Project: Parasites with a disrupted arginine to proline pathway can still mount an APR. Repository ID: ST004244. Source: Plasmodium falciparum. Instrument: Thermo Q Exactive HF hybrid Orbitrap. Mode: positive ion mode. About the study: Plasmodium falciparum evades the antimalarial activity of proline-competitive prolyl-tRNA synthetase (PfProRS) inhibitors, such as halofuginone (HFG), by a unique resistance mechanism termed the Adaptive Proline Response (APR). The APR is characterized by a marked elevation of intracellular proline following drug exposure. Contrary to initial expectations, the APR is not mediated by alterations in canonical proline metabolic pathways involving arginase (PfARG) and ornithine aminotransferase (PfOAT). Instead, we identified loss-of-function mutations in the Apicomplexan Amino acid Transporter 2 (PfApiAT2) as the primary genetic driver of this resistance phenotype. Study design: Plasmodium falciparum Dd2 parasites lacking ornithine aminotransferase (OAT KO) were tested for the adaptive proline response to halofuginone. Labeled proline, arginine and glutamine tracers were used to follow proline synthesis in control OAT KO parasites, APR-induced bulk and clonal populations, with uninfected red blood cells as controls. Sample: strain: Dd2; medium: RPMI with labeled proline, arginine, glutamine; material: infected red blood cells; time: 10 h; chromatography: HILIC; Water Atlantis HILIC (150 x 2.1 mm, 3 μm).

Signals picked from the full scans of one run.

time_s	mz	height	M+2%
307	102.128	4.5e5	-
308	339.289	4.1e5	-
308	158.027	1.9e6	-
308	141.000	6.7e5	-
308	216.085	1.1e6	-
309	100.076	2.5e6	-
310	338.049	2.2e6	-
310	336.052	1.1e6	-
310	711.068	1.0e6	-
310	715.062	9.9e5	-
310	448.050	7.8e5	-
310	177.043	7.8e5	-
310	179.040	7.5e5	-
310	122.097	7.4e5	-
310	342.043	7.0e5	-
310	393.050	4.8e5	-
310	100.076	2.5e6	-
310	143.118	7.3e5	-
310	391.053	5.1e5	-
311	742.537	4.3e5	-
311	179.040	6.6e5	-
312	718.537	8.6e5	-
312	720.553	7.7e5	10
313	692.521	2.0e6	9
313	101.071	4.1e5	-
313	268.103	2.0e6	-
313	651.534	1.0e6	-
313	165.113	9.3e5	-
313	690.505	9.1e5	-
313	623.502	1.4e6	-
313	797.530	4.9e5	-
313	625.518	3.8e6	-
313	627.534	2.3e6	-
313	653.550	6.0e5	-
314	339.288	2.5e6	2
314	173.021	1.0e6	-
314	337.273	7.5e5	-
314	313.273	4.8e5	-
314	775.546	2.7e6	-
314	591.534	1.8e6	10
314	589.518	1.6e6	-
314	773.531	1.6e6	-
314	794.590	1.4e6	15
314	629.550	5.3e5	-
314	790.557	4.0e6	-
314	573.487	2.9e6	-
314	749.531	2.5e6	10
314	764.541	2.3e6	-
314	788.542	2.0e6	-
314	549.487	1.9e6	7
314	597.487	1.6e6	-
314	563.502	1.4e6	8
314	771.515	1.1e6	-
314	747.516	1.1e6	-
314	98.984	7.6e5	-
314	777.563	7.1e5	24
314	762.525	6.6e5	-
314	769.499	5.1e5	-
314	786.526	4.9e5	-
314	629.489	4.8e5	26
314	493.292	4.4e5	-
314	587.503	4.0e5	-
315	100.075	2.1e6	-
315	261.036	6.1e5	-
316	198.185	4.0e6	-
316	196.169	2.5e6	-
316	669.179	5.8e5	-
317	196.169	3.3e6	-
317	158.027	1.9e6	-
317	300.201	5.6e5	-
317	283.174	4.6e5	-
318	100.076	3.2e6	-
318	250.987	1.2e6	-
319	186.222	1.5e6	-
319	616.175	1.3e6	9
319	279.093	1.2e6	-
319	165.113	4.7e5	-
319	196.169	3.3e6	-
320	100.075	3.4e6	-
321	74.096	5.5e5	-
322	227.175	4.2e5	-
322	158.027	2.2e6	-
322	124.087	3.9e6	-
322	269.976	4.5e5	-
322	100.076	3.3e6	-
323	124.087	4.1e6	-
323	216.085	1.3e6	-
324	527.402	4.9e5	-
324	80.948	4.2e5	-
325	118.065	1.0e6	-
325	158.027	2.4e6	-
325	216.085	1.4e6	-
325	141.000	9.4e5	-
325	100.076	3.7e6	-
325	339.289	5.1e5	-
326	284.098	6.9e5	-
326	228.108	4.7e5	-
327	124.087	4.1e6	-
327	196.170	3.7e6	-
327	137.046	2.8e6	-
327	74.096	5.9e5	-
327	195.088	6.3e5	-
327	163.133	4.0e5	-
328	137.046	2.5e6	-
328	100.076	3.7e6	-
328	284.098	2.6e6	-
328	152.057	2.2e6	-
329	137.046	2.5e6	-
329	172.133	9.5e5	-
329	265.003	6.4e5	-
329	513.318	4.0e5	-
329	100.076	3.8e6	-
329	250.987	2.3e6	-
329	196.170	3.7e6	-
330	152.057	2.1e6	-
330	118.065	1.0e6	-
330	158.027	2.4e6	-
330	216.085	1.5e6	-
330	195.088	6.5e5	-
331	124.087	3.6e6	-
331	204.087	4.0e5	-
332	549.416	4.6e5	-
332	152.057	3.7e6	-
332	776.557	3.6e6	-
332	774.541	1.4e6	-
333	100.076	3.0e6	-
333	186.222	6.1e5	-
333	153.060	5.3e5	-
333	780.589	3.8e6	12
334	158.027	2.2e6	-
334	141.000	8.2e5	-
334	778.573	3.6e6	-
334	172.133	6.2e5	-
334	174.039	5.3e5	-
334	748.526	2.4e6	-
335	153.054	5.9e5	-
335	74.096	4.4e5	-
335	141.000	7.8e5	-
335	118.065	8.4e5	-
335	214.084	4.1e5	-
336	196.170	3.6e6	-
336	124.087	3.1e6	-
336	790.536	1.1e6	-
336	344.227	8.1e5	-
336	792.552	1.9e6	-
337	794.568	2.0e6	23
337	325.087	6.9e5	-
337	764.521	4.1e6	-
337	174.039	2.4e6	-
337	158.027	2.3e6	-
337	141.000	8.0e5	-
337	728.558	6.0e5	-
338	730.574	6.7e5	13
338	754.537	5.1e5	-
338	205.068	5.0e5	-
339	762.505	5.2e5	-
339	174.039	1.9e6	-
339	82.279	4.0e5	-
339	100.076	3.0e6	-
339	136.062	1.6e6	-
339	726.543	6.1e5	-
340	702.542	9.9e5	10
340	100.076	2.8e6	-
340	124.087	2.1e6	-
340	141.000	6.7e5	-
340	196.170	3.4e6	-
340	137.046	7.4e5	-
340	82.727	4.4e5	-
341	136.062	2.4e6	-
341	205.068	1.4e6	-
341	216.085	1.3e6	-
342	141.000	7.7e5	-
342	100.076	2.6e6	-
342	732.553	1.5e6	11
342	730.537	1.0e6	-
342	79.836	8.7e5	-
342	577.518	5.7e5	10
342	79.837	5.3e5	-
342	728.522	4.6e5	-
343	158.027	2.1e6	-
343	79.612	4.3e5	-
344	704.521	1.9e6	8
344	712.490	5.0e5	-
344	702.506	4.7e5	-
345	196.170	3.2e6	-
345	136.062	4.6e5	-
345	688.490	1.2e6	-
345	174.039	5.6e5	-
345	368.424	1.6e6	4
345	692.522	7.6e5	12
345	686.474	6.0e5	-
346	124.087	2.5e6	-
346	216.085	1.2e6	-
347	158.027	1.9e6	-
347	339.289	9.5e5	3
347	662.475	9.0e5	-
347	788.542	2.4e6	-
347	786.527	9.8e5	-
347	615.178	4.8e5	-
347	784.511	4.2e5	-
347	332.330	1.3e6	3
348	124.087	2.5e6	-
348	790.558	1.2e6	9
348	358.367	9.8e5	-
348	340.393	5.6e5	-
349	216.085	1.4e6	-
349	100.076	3.5e6	-
349	141.000	7.4e5	-
349	299.161	4.8e5	-
350	732.553	2.8e6	9
350	304.299	2.3e6	3
350	762.526	1.1e6	-
350	730.537	8.4e5	-
350	760.511	4.5e5	-
351	279.093	1.1e6	-
351	258.279	7.8e5	-
351	172.133	7.4e5	-
351	330.336	5.6e5	-
352	196.170	3.9e6	-
352	74.096	4.8e5	-
352	100.076	3.5e6	-
352	124.087	2.5e6	-
352	302.305	2.1e6	2
352	318.278	2.0e6	-
352	312.362	9.1e5	3
352	244.263	6.7e5	-
352	195.088	5.7e5	-
352	194.154	4.0e5	-
353	100.076	3.4e6	-
353	388.253	6.8e5	-
353	141.000	6.7e5	-
353	74.096	4.4e5	-
353	112.051	4.0e5	-
354	300.289	4.8e5	-
354	304.284	4.6e5	-
354	112.051	6.3e5	-
354	141.000	7.5e5	-
354	214.253	5.8e5	-
354	74.096	4.6e5	-
354	258.108	4.2e5	-
355	158.027	2.4e6	-
355	216.085	1.3e6	-
355	330.300	7.5e5	-
356	172.133	7.2e5	-
357	74.096	5.0e5	-
357	172.133	7.1e5	-
357	349.329	5.1e5	-
357	163.133	4.4e5	-
358	141.000	7.4e5	-
358	348.325	2.1e6	-
358	202.217	7.4e5	-
358	196.170	4.0e6	-
358	100.076	3.7e6	-
358	217.154	9.1e5	-
358	230.248	8.9e5	-
358	284.331	7.3e5	-
358	172.133	6.8e5	-
358	272.294	5.6e5	-
359	158.027	2.2e6	-
359	118.065	8.9e5	-
359	141.000	7.5e5	-
360	100.076	3.6e6	-
360	74.096	5.0e5	-
361	402.357	7.6e5	-
361	608.392	6.2e5	-
361	112.051	5.1e5	-
362	158.027	2.3e6	-
362	100.076	3.9e6	-
362	141.000	8.2e5	-
363	320.294	2.9e6	3
363	244.263	1.3e6	-
363	112.051	3.2e6	-
363	768.550	7.4e5	10
363	195.088	5.5e5	-
363	747.572	4.1e5	-
364	203.139	1.2e6	-
364	141.000	8.0e5	-
364	74.096	4.3e5	-
365	100.076	4.0e6	-
365	124.087	2.3e6	-
365	558.318	1.1e6	-
365	746.569	1.0e6	-
365	266.074	3.1e6	-
366	266.074	3.3e6	-
366	118.065	8.3e5	-
366	509.160	7.9e5	5
366	554.287	4.8e5	-
366	203.139	1.8e6	-
366	306.242	1.2e6	3
366	556.303	6.5e5	-
367	100.076	3.8e6	-
367	74.096	5.2e5	-
367	124.087	2.2e6	-
367	158.027	2.0e6	-
367	196.170	4.1e6	-
367	530.287	2.7e6	5
367	203.139	1.5e6	-
367	194.154	4.5e5	-
368	432.280	5.4e5	-
368	508.303	6.3e5	-
368	144.138	5.3e5	-
368	74.096	5.1e5	-
369	144.138	5.4e5	-
369	141.000	6.7e5	-
370	158.027	1.9e6	-
370	124.087	2.2e6	-
370	74.096	4.6e5	-
370	100.076	3.5e6	-
371	199.189	7.9e5	-
371	141.000	6.5e5	-
371	228.098	8.9e5	-
371	471.183	4.0e5	-
371	74.096	5.2e5	-
372	365.105	4.2e5	-
372	100.076	3.8e6	-
372	141.000	7.2e5	-
373	455.188	2.8e6	3
373	250.079	1.3e6	-
373	158.027	1.9e6	-
373	292.227	1.7e6	-
373	216.085	1.1e6	-
373	74.096	5.2e5	-
373	228.098	1.3e6	-
373	163.133	4.4e5	-
374	146.980	5.4e5	-
374	158.027	2.2e6	-
374	216.085	1.3e6	-
374	141.000	8.7e5	-
374	144.982	1.8e6	-
374	196.170	4.0e6	-
374	100.076	3.7e6	-
374	74.096	5.3e5	-
374	172.133	4.5e5	-
375	158.027	2.0e6	-
375	141.000	6.6e5	-
375	199.189	7.8e5	-
375	144.982	2.9e6	-
375	146.980	1.3e6	-
376	216.085	1.2e6	-
376	369.383	1.1e6	3
376	299.305	4.6e5	-
376	124.087	2.0e6	-
376	118.065	8.1e5	-
376	172.133	5.5e5	-
376	195.088	5.3e5	-
376	163.133	5.0e5	-
377	100.076	3.7e6	-
377	199.189	7.3e5	-
378	196.170	3.7e6	-
378	100.076	3.8e6	-
378	171.149	4.1e5	-
378	170.081	5.7e5	-
378	172.133	4.9e5	-
378	100.075	3.2e6	-
378	235.180	2.5e6	1
378	195.088	5.4e5	-
379	100.076	3.4e6	-
379	127.073	6.2e5	-
379	171.149	4.1e5	-
379	144.982	2.5e6	-
379	146.980	1.1e6	-
379	74.096	5.6e5	-
379	100.076	3.5e6	-
379	187.225	2.0e6	-
380	158.027	2.0e6	-
381	124.087	2.0e6	-
382	278.211	2.0e6	2
382	124.087	2.0e6	-
382	236.114	5.8e5	-
382	112.051	5.6e5	-
382	171.149	4.1e5	-
382	476.306	4.0e5	-
383	334.273	4.6e5	-
384	165.113	5.4e5	-
384	251.175	5.4e5	-
384	112.050	4.9e5	-
384	141.000	7.6e5	-
384	100.076	3.6e6	-
384	172.133	5.2e5	-
385	124.087	2.0e6	-
385	199.188	7.5e5	-
385	112.051	5.6e5	-
385	195.088	5.2e5	-
385	194.154	4.5e5	-
385	165.113	7.3e5	-
385	171.149	4.3e5	-
386	156.138	4.9e5	-
386	158.027	1.8e6	-
386	216.085	1.2e6	-
387	171.149	4.1e5	-
387	102.055	4.0e5	-
388	146.980	6.7e5	-
388	203.053	2.1e6	1
388	130.159	1.4e6	-
388	199.189	7.4e5	-
389	100.076	3.6e6	-
389	171.149	4.8e5	-
389	124.087	2.3e6	-
389	194.115	6.5e5	-
389	74.096	6.2e5	-
